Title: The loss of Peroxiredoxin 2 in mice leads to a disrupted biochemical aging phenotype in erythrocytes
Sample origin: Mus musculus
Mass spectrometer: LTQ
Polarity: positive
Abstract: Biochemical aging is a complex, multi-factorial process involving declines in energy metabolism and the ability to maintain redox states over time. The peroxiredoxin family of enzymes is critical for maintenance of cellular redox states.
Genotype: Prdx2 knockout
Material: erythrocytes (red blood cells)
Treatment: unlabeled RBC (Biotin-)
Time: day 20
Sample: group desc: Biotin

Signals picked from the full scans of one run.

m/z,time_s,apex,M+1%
515.0,69,7.0e3,-
251.1,70,4.4e4,22
924.7,70,4.0e4,-
247.1,70,2.3e4,-
392.5,70,1.9e4,-
346.1,70,1.2e4,-
375.1,70,1.1e4,-
668.2,70,8.3e3,48
673.1,70,7.9e3,-
292.2,70,4.3e4,-
671.1,70,1.2e4,-
291.1,70,6.9e3,-
443.6,71,5.3e4,-
656.0,71,3.2e4,30
445.0,71,1.5e4,27
259.1,71,1.3e4,-
291.5,71,8.6e3,-
141.1,71,1.2e4,-
526.9,72,1.5e4,16
142.2,72,6.7e3,-
179.1,72,1.3e4,-
106.2,72,7.2e3,-
166.1,73,3.5e4,-
428.1,73,2.5e4,24
224.0,73,2.0e4,-
744.0,73,1.8e4,43
392.0,73,7.1e3,-
234.0,73,3.2e4,-
370.3,74,7.8e3,-
349.0,74,6.4e4,12
686.0,74,6.9e3,-
383.1,75,3.5e4,18
323.4,75,1.2e4,-
384.1,75,9.4e3,-
210.0,76,6.2e4,-
205.1,76,3.0e4,-
193.0,76,1.8e4,-
247.1,76,1.7e4,-
382.1,76,1.1e4,-
605.9,76,9.3e3,-
344.0,76,3.0e4,25
195.1,76,2.7e4,-
352.2,76,1.5e4,-
329.8,76,8.9e3,-
287.0,76,7.0e3,-
344.1,76,4.6e4,16
121.1,76,2.5e4,-
209.2,76,2.2e4,-
165.0,76,1.9e4,-
160.1,76,1.5e4,-
246.1,76,1.2e4,-
291.1,76,1.2e4,-
366.1,77,1.8e4,-
367.1,77,8.1e3,38
276.1,78,2.5e4,28
360.2,78,2.3e4,20
583.8,78,8.9e3,-
297.1,78,7.3e3,-
470.1,78,6.6e4,22
145.1,78,4.6e4,-
290.1,78,3.9e4,-
235.0,78,1.7e4,-
103.2,78,1.4e4,-
556.1,79,2.5e4,-
146.3,79,2.3e4,-
278.4,79,2.0e4,-
213.1,79,1.6e4,-
200.1,79,1.5e4,-
194.1,79,1.5e4,-
233.2,79,1.3e4,-
261.0,79,9.6e3,-
248.1,79,5.0e4,-
241.2,79,4.5e4,24
259.0,79,2.5e4,27
274.1,79,1.8e4,30
190.1,79,1.6e4,-
336.1,79,1.5e4,-
698.1,79,1.4e4,-
161.1,79,1.2e4,-
252.0,79,9.0e3,-
299.0,79,7.3e3,-
288.0,79,6.8e3,-
258.2,79,6.8e3,-
424.1,79,4.1e4,16
162.0,80,2.2e4,-
385.2,80,2.0e4,20
231.1,80,1.4e4,-
315.0,80,1.2e4,29
329.2,80,9.2e3,-
198.0,80,4.8e4,-
292.0,80,3.8e4,-
262.3,80,2.0e4,-
128.2,80,1.2e4,-
336.9,80,8.5e3,-
651.2,80,8.3e3,-
464.0,80,7.9e3,-
579.9,81,2.1e4,-
445.9,81,2.0e4,-
356.1,81,1.8e4,-
383.3,81,1.2e4,36
